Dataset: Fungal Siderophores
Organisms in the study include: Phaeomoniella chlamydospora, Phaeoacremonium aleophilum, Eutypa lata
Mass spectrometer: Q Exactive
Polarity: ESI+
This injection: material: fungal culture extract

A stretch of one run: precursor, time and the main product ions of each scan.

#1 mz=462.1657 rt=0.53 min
462.166 (100) 375.098 (48) 359.103 (21) 357.087 (15) 252.077 (12)
341.093 (5) 165.009 (4) 149.014 (3) 339.076 (3) 208.087 (2)

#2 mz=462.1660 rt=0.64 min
462.165 (100) 375.098 (56) 359.103 (30) 357.087 (12) 252.077 (8)
149.014 (2) 341.091 (1) 208.088 (1)

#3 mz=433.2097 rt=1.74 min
259.085 (100) 161.012 (94) 201.043 (65) 219.054 (59) 143.001 (47)
84.960 (38) 433.208 (33) 277.095 (30) 173.048 (23) 375.168 (12)
179.022 (9) 102.970 (6) 115.006 (6) 415.199 (6) 231.090 (6)
133.017 (5) 317.127 (4) 242.069 (4)

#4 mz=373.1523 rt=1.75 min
217.038 (100) 315.110 (53) 257.069 (41) 235.048 (40) 199.027 (20)
373.154 (17) 275.079 (8) 114.091 (4) 173.048 (3)

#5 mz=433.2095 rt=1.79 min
259.085 (100) 161.012 (90) 201.043 (66) 219.054 (59) 143.001 (50)
84.960 (36) 433.210 (35) 277.095 (26) 173.048 (24) 375.169 (13)
179.022 (9) 115.006 (7) 102.970 (6) 415.200 (5) 231.090 (5)
133.017 (4) 317.127 (4) 300.109 (4)

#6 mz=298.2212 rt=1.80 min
217.038 (100) 235.048 (48) 199.027 (20) 257.070 (14) 257.029 (6)
173.048 (6) 253.165 (5) 242.031 (4) 114.898 (4) 142.868 (4)
82.913 (3) 56.922 (3)

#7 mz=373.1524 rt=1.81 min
217.038 (100) 315.110 (51) 235.048 (42) 257.069 (41) 199.027 (20)
373.154 (14) 275.079 (11) 240.055 (4) 173.048 (2)

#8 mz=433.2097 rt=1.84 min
259.085 (100) 161.012 (77) 201.043 (66) 219.054 (50) 143.001 (41)
433.210 (34) 84.960 (31) 277.095 (27) 173.048 (20) 375.168 (15)
179.022 (8) 231.090 (7) 415.199 (5) 115.006 (5) 133.017 (5)
102.970 (4) 300.109 (4) 317.126 (3)

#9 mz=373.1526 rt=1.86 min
217.038 (100) 315.110 (61) 257.069 (47) 235.048 (42) 199.027 (20)
373.151 (17) 275.081 (10) 269.096 (4) 172.043 (2) 240.055 (2)
173.048 (2)

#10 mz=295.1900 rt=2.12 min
295.186 (100) 136.061 (1) 277.176 (1) 162.041 (1)

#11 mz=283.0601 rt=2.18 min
283.060 (100) 143.031 (54) 265.140 (4)

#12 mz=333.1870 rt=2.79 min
269.033 (100) 292.159 (34) 287.042 (30) 251.023 (11) 291.155 (5)
152.071 (4) 315.162 (4) 315.130 (4) 173.096 (3) 274.282 (3)
142.885 (3) 92.043 (2) 133.102 (2) 129.980 (2)

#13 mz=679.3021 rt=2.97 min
679.302 (100) 314.108 (36) 70.065 (11) 635.283 (9) 488.354 (8)
405.733 (7) 144.073 (7) 236.742 (6) 67.012 (5)

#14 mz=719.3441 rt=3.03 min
719.345 (100) 301.125 (39) 70.066 (23) 273.130 (14) 228.869 (8)
143.032 (7) 458.310 (7) 345.157 (6)

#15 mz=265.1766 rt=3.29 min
265.177 (100) 247.131 (2) 205.122 (1) 205.085 (1) 201.127 (1)
187.112 (1) 167.107 (1) 207.100 (1)

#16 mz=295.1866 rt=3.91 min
295.187 (100) 277.037 (10) 84.960 (3) 56.965 (2) 223.064 (2)
175.075 (2) 205.053 (1) 285.064 (1) 267.054 (1)

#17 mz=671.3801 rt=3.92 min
273.119 (100) 70.065 (58) 278.065 (26)

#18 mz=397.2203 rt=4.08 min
397.219 (100) 167.070 (90) 379.211 (88) 361.200 (35) 343.190 (26)
195.065 (23) 133.101 (21) 189.127 (15) 121.101 (14) 223.096 (14)
139.039 (13) 171.116 (13) 179.070 (13) 235.096 (12) 107.085 (12)
305.173 (11) 95.085 (11) 325.180 (11)

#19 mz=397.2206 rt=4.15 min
397.218 (100) 167.070 (97) 379.211 (87) 361.200 (29) 195.065 (27)
343.190 (26) 133.101 (23) 73.028 (19) 189.127 (17) 171.116 (16)
323.184 (14) 235.096 (13) 95.049 (13) 209.081 (12) 121.101 (12)
305.174 (11) 325.179 (11) 93.070 (10)

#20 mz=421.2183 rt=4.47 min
421.220 (100) 380.222 (31) 158.024 (8) 108.042 (2) 257.151 (2)
403.263 (1) 109.101 (1) 95.085 (1) 357.158 (1)

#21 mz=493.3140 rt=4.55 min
493.321 (100) 97.065 (23) 189.090 (17) 115.075 (11) 475.304 (9)
107.085 (8) 81.070 (8) 93.069 (8) 457.295 (7) 109.101 (6)
70.065 (6) 145.101 (5) 464.242 (5) 77.896 (5) 188.775 (5)
100.972 (4) 95.085 (4) 53.955 (4)

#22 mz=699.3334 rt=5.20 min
361.162 (100) 257.151 (64) 127.000 (51) 70.065 (22) 175.112 (5)
519.905 (5) 86.096 (5) 315.700 (5) 92.980 (4)

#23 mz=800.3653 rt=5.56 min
226.068 (100) 185.042 (99) 800.369 (65) 412.193 (57) 244.079 (51)
367.172 (26) 209.115 (17) 309.167 (13) 371.168 (12) 574.247 (7)
411.161 (6) 756.371 (6) 124.036 (5) 138.054 (5) 143.030 (4)
480.396 (4) 148.037 (4) 89.059 (4)

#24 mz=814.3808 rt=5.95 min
226.068 (100) 185.042 (50) 244.078 (43) 412.194 (39) 814.383 (36)
209.115 (23) 425.178 (18) 363.177 (17) 263.125 (16) 514.228 (16)
148.037 (9) 309.167 (5) 311.147 (4) 226.089 (4) 371.169 (4)
124.037 (4) 323.143 (3) 138.055 (3)

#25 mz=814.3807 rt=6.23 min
226.068 (100) 185.042 (83) 244.078 (51) 814.383 (49) 263.125 (47)
425.177 (38) 412.193 (31) 363.176 (20) 209.114 (20) 299.109 (18)
309.166 (11) 371.167 (10) 281.135 (8) 124.037 (7) 148.036 (7)
143.032 (7) 365.157 (6) 138.055 (5)

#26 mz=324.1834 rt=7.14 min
301.168 (100) 283.157 (74) 319.179 (28) 306.171 (7) 301.136 (4)
265.146 (4)

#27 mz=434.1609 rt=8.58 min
411.145 (100) 434.162 (20) 393.132 (19) 429.155 (4) 376.181 (3)
403.267 (2) 87.008 (2) 263.061 (2) 213.845 (2) 187.794 (2)

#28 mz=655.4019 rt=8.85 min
655.402 (100) 239.125 (69) 439.265 (32) 341.157 (13) 455.259 (12)
89.060 (5) 541.295 (5) 223.129 (5) 177.125 (4) 398.670 (4)
291.959 (3) 125.021 (3) 59.050 (3) 73.028 (2) 54.010 (2)
59.061 (2) 75.012 (2)

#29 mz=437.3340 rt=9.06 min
437.337 (100) 137.068 (40) 419.329 (4) 420.309 (3) 107.086 (2)
95.086 (2) 267.174 (1) 109.102 (1) 135.117 (1) 81.070 (1)
83.086 (1) 253.195 (1) 213.127 (1) 159.116 (1) 195.118 (1)
119.086 (1)

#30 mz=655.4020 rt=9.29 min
655.400 (100) 325.162 (27) 423.269 (24) 455.260 (11) 116.036 (9)
606.540 (8) 632.616 (7) 624.918 (7) 133.168 (7) 150.172 (6)
51.055 (5) 59.049 (5)
